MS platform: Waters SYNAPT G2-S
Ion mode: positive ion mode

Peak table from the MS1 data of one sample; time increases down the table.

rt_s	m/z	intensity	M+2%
672	428.375	3.1e2	-
672	771.609	3.0e2	-
672	721.515	3.0e2	-
672	906.261	2.9e2	-
672	871.652	2.9e2	-
672	540.446	2.8e2	-
672	236.168	2.7e2	-
672	896.726	2.4e2	-
672	105.954	2.4e2	-
673	717.561	4.8e2	-
673	815.709	4.6e2	-
673	580.521	4.6e2	-
673	867.699	4.5e2	-
673	856.693	3.9e2	-
673	802.631	3.9e2	-
673	910.711	3.5e2	-
673	820.563	3.3e2	-
673	291.141	3.1e2	-
673	835.570	2.5e2	-
673	233.078	2.2e2	-
674	663.464	6.0e2	-
674	820.617	4.6e2	-
674	847.753	3.2e2	-
674	828.664	3.0e2	-
674	677.513	2.9e2	-
674	194.118	2.9e2	-
674	667.559	2.7e2	-
675	510.327	4.6e2	-
675	871.741	4.4e2	-
675	815.662	4.0e2	-
675	910.722	3.8e2	-
675	863.635	3.8e2	-
675	883.724	3.4e2	-
675	729.559	3.3e2	-
675	805.653	2.5e2	-
675	521.456	2.3e2	-
675	832.239	2.2e2	-
675	565.516	2.1e2	-
675	496.420	2.0e2	-
675	148.088	1.7e2	-
676	747.552	8.4e2	-
676	899.790	5.5e2	-
676	703.551	4.5e2	-
676	672.537	4.5e2	-
676	893.706	3.5e2	-
676	745.591	3.5e2	-
676	908.694	3.0e2	-
676	766.647	2.9e2	-
676	195.122	2.9e2	-
676	868.697	2.5e2	-
676	781.713	2.2e2	-
677	817.666	1.2e3	-
677	666.638	8.3e2	-
677	667.643	6.7e2	-
677	794.725	6.4e2	-
677	738.576	6.2e2	-
677	717.507	5.2e2	-
677	489.290	4.9e2	-
677	677.473	4.1e2	-
677	335.127	3.9e2	-
677	871.721	3.6e2	-
677	766.688	2.9e2	-
677	816.639	2.3e2	-
677	884.712	2.1e2	-
679	782.725	1.0e3	-
679	919.706	9.8e2	-
679	551.503	8.4e2	-
679	768.704	8.4e2	-
679	820.623	8.3e2	-
679	645.459	8.2e2	-
679	834.752	7.3e2	-
679	821.740	7.0e2	-
679	499.317	6.8e2	-
679	705.504	6.6e2	-
679	787.589	6.5e2	43
679	483.345	6.4e2	-
679	816.657	6.0e2	-
679	872.760	6.0e2	-
679	458.276	5.7e2	-
679	351.099	5.4e2	-
679	717.499	5.1e2	-
679	728.603	5.0e2	-
679	841.723	5.0e2	-
679	825.695	5.0e2	-
679	773.601	4.8e2	-
679	762.567	4.8e2	-
679	947.754	4.7e2	-
679	574.538	4.5e2	-
679	877.657	4.2e2	-
679	866.685	4.1e2	-
679	563.502	3.9e2	-
679	788.584	3.5e2	-
679	903.743	3.3e2	-
679	614.485	3.3e2	-
679	524.474	3.2e2	-
679	273.167	3.1e2	-
679	875.788	2.9e2	-
679	771.647	2.7e2	-
679	511.327	2.7e2	-
679	718.565	2.5e2	-
680	796.736	1.1e3	-
680	870.703	7.0e2	-
680	776.621	5.9e2	-
680	920.722	5.9e2	-
680	746.549	4.8e2	-
680	842.677	4.4e2	-
680	775.583	3.5e2	-
680	906.684	3.1e2	-
680	556.441	3.0e2	-
680	831.638	2.5e2	-
681	731.580	5.1e2	-
681	792.706	5.0e2	-
681	946.754	4.9e2	-
681	704.545	3.8e2	-
681	814.686	3.5e2	-
681	483.343	3.4e2	-
681	726.624	3.2e2	-
681	784.663	2.8e2	-
681	677.510	2.8e2	-
681	557.404	2.7e2	-
682	761.568	7.1e2	-
682	870.742	6.8e2	-
682	701.403	5.1e2	-
682	818.632	3.9e2	-
682	882.697	3.9e2	-
682	701.532	3.6e2	-
682	435.197	3.3e2	-
682	853.716	3.1e2	-
682	681.579	3.1e2	-
682	172.095	2.9e2	-
682	790.653	2.8e2	-
682	825.769	2.7e2	-
682	879.743	2.6e2	-
683	620.508	1.1e3	-
683	898.767	7.0e2	-
683	787.580	5.0e2	-
683	727.542	5.0e2	-
683	871.705	4.5e2	-
683	799.676	4.2e2	-
683	827.703	3.6e2	-
683	777.539	3.6e2	-
683	792.675	3.5e2	-
683	606.468	2.6e2	-
683	600.469	2.2e2	-
684	818.673	9.7e2	-
684	922.732	4.7e2	-
684	830.680	4.4e2	-
684	583.404	4.3e2	-
684	527.247	4.1e2	-
684	892.681	3.7e2	-
684	682.567	3.4e2	-
684	884.719	3.3e2	-
684	815.716	3.3e2	-
684	575.500	3.3e2	-
684	732.544	3.0e2	-
684	105.954	2.4e2	-
684	599.413	2.1e2	-
684	163.098	1.9e2	-
684	236.164	1.6e2	-
685	402.359	5.3e2	-
685	813.599	4.9e2	-
685	773.661	4.1e2	-
685	305.302	3.4e2	-
685	799.627	3.3e2	-
685	802.641	3.3e2	-
685	703.492	3.2e2	-
685	854.725	2.9e2	-
685	283.173	2.7e2	-
685	690.490	2.5e2	-
685	482.404	2.3e2	-
686	732.501	6.0e2	-
686	855.687	5.9e2	-
686	215.124	4.6e2	-
686	733.556	3.8e2	-
687	621.358	6.4e2	-
687	756.633	5.0e2	-
687	668.616	4.9e2	-
687	665.384	4.3e2	-
687	705.543	4.0e2	-
687	828.633	3.8e2	-
687	309.279	3.7e2	-
687	535.472	3.6e2	-
687	291.141	3.5e2	-
687	312.363	3.4e2	-
687	731.578	3.1e2	-
687	744.550	3.0e2	-
687	967.698	2.7e2	-
688	919.713	9.1e2	-
688	836.766	6.9e2	-
688	731.520	4.2e2	-
688	759.501	3.4e2	-
688	821.623	3.3e2	-
688	368.425	2.7e2	-
688	377.327	2.5e2	-
688	803.618	2.3e2	-
689	792.598	7.1e2	-
689	818.664	6.8e2	-
689	714.586	5.5e2	-
689	915.680	4.5e2	-
689	577.519	3.5e2	-
689	702.537	3.4e2	-
689	902.733	3.2e2	-
689	486.306	3.0e2	-
690	742.617	5.3e2	-
690	820.642	4.8e2	-
690	893.706	3.6e2	-
690	832.240	3.1e2	-
692	544.456	8.7e2	-
692	445.264	8.4e2	-
692	240.232	6.7e2	-
692	808.744	5.1e2	-
692	667.605	4.9e2	-
692	795.726	3.9e2	-
692	550.488	3.0e2	-
692	668.543	2.4e2	-
693	689.476	6.1e2	-
693	489.292	4.9e2	-
693	822.738	4.9e2	-
693	908.694	4.7e2	-
693	462.392	3.7e2	-
693	638.397	3.3e2	-
693	605.387	3.1e2	-
693	762.607	2.8e2	-
694	610.577	1.1e3	-
694	743.617	4.3e2	-
694	177.112	4.2e2	-
694	546.510	2.5e2	-
695	796.743	1.1e3	-
695	809.566	9.2e2	36
695	841.670	8.9e2	-
695	793.592	7.9e2	-
695	733.535	7.3e2	-
695	641.592	7.1e2	-
695	780.704	7.1e2	-
695	849.772	6.5e2	-
695	761.591	6.0e2	-
695	783.723	5.8e2	-
695	813.637	5.3e2	-
695	862.785	5.0e2	-
695	351.142	4.9e2	-
695	383.315	4.4e2	-
695	848.779	4.3e2	-
695	365.135	4.2e2	-
695	483.378	4.2e2	-
695	884.755	4.1e2	-
695	351.098	4.0e2	-
695	816.711	3.9e2	-
695	857.728	3.9e2	-
695	787.586	3.7e2	-
695	842.710	3.6e2	-
695	995.742	3.6e2	-
695	854.659	3.6e2	-
695	421.351	3.3e2	-
695	538.492	3.2e2	-
695	325.211	3.1e2	-
695	700.572	2.9e2	-
695	882.682	2.9e2	-
695	818.722	2.7e2	-
695	534.311	2.3e2	-
696	556.405	1.2e3	-
696	789.636	1.1e3	-
696	788.639	7.3e2	-
696	809.738	6.0e2	-
696	845.705	5.8e2	-
696	733.511	4.4e2	-
696	914.678	4.1e2	-
696	745.596	3.3e2	-
696	819.673	3.1e2	-
696	746.596	3.0e2	-
696	695.547	3.0e2	-
696	506.187	2.8e2	-
696	484.254	2.8e2	-
696	668.551	2.6e2	-
696	575.101	2.3e2	-
696	714.538	2.0e2	-
697	919.699	7.1e2	-
697	761.608	5.0e2	-
697	788.646	4.7e2	-
697	799.622	4.5e2	-
697	869.683	4.0e2	-
697	877.715	3.9e2	-
697	681.577	3.4e2	-
697	881.690	3.3e2	-
697	826.609	3.2e2	-
697	788.894	3.0e2	-
697	814.696	2.9e2	-
698	870.695	6.2e2	-
698	855.669	5.5e2	-
698	892.681	4.3e2	-
698	994.740	4.1e2	-
698	828.644	4.0e2	-
698	833.688	3.9e2	-
698	459.275	3.6e2	-
698	676.514	3.1e2	-
698	594.421	3.1e2	-
698	460.193	3.0e2	-
698	904.743	2.9e2	-
698	729.562	2.8e2	-
698	381.109	2.0e2	-
699	577.517	3.5e2	-
699	739.578	3.2e2	-
699	806.656	3.1e2	-
699	671.562	3.0e2	-
699	482.406	2.9e2	-
699	794.710	2.7e2	-
699	494.351	2.6e2	-
699	195.123	2.1e2	-
700	827.651	7.0e2	-
700	876.707	6.1e2	-
700	950.715	5.6e2	-
700	835.754	4.5e2	-
700	640.593	3.4e2	-
700	720.516	3.3e2	-
700	814.577	3.1e2	-
700	740.676	3.0e2	-
700	578.339	2.9e2	-
700	563.503	2.8e2	-
700	910.718	2.8e2	-
700	835.607	2.8e2	-
700	894.701	2.7e2	-
700	771.547	2.2e2	-
701	666.602	1.0e3	-
701	692.494	8.2e2	-
701	903.732	6.1e2	-
701	854.727	4.5e2	-
701	905.683	4.4e2	-
701	872.770	4.3e2	-
701	694.531	4.2e2	-
701	806.726	4.0e2	-
701	856.723	4.0e2	-
701	615.578	4.0e2	-
701	686.559	4.0e2	-
701	533.304	3.9e2	-
701	795.720	3.8e2	-
701	815.688	3.5e2	-
701	778.645	3.3e2	-
701	825.693	3.3e2	-
701	917.700	3.2e2	-
702	899.782	6.5e2	-
702	696.577	6.3e2	-
702	539.372	5.9e2	-
702	495.352	5.8e2	-
702	859.693	4.3e2	-
702	830.653	4.1e2	-
702	842.707	3.9e2	-
702	435.198	3.8e2	-
702	626.661	3.5e2	-
702	728.601	3.1e2	-
702	946.757	3.0e2	-
702	818.356	2.4e2	-
702	441.320	2.3e2	-
702	784.603	2.0e2	-
704	734.534	5.7e2	-
704	902.725	4.7e2	-
704	667.455	4.5e2	-
704	689.531	4.3e2	-
704	858.688	4.2e2	-
704	418.264	3.3e2	-
704	552.507	2.9e2	-
704	175.132	2.8e2	-
704	952.734	2.8e2	-
704	771.603	1.9e2	-
705	845.692	8.8e2	-
705	550.341	6.6e2	-
705	823.758	6.5e2	-
705	790.632	5.9e2	-
705	907.694	5.6e2	-
705	771.562	5.5e2	-
705	692.616	5.3e2	-
705	706.509	4.8e2	-
705	870.748	4.6e2	-
705	731.524	3.8e2	-
705	820.614	3.6e2	-
705	766.605	3.6e2	-
705	698.590	3.4e2	-
705	635.490	3.2e2	-
705	827.613	3.0e2	-
705	839.709	2.6e2	-
705	858.617	2.4e2	-
706	691.489	1.5e3	-
706	689.486	9.5e2	-
706	726.535	7.4e2	-
706	907.683	7.1e2	-
706	747.562	4.4e2	-
706	836.641	4.3e2	-
706	788.588	4.0e2	-
706	523.599	3.4e2	-
706	599.415	2.9e2	-
706	795.607	2.8e2	-
706	661.501	2.2e2	-
706	719.562	2.1e2	-
707	733.524	6.6e2	-
707	670.559	6.0e2	-
707	718.510	4.1e2	-
707	667.562	4.0e2	-
707	148.087	3.3e2	-
707	922.736	3.0e2	-
707	236.166	3.0e2	-
707	775.581	2.9e2	-
707	814.629	2.8e2	-
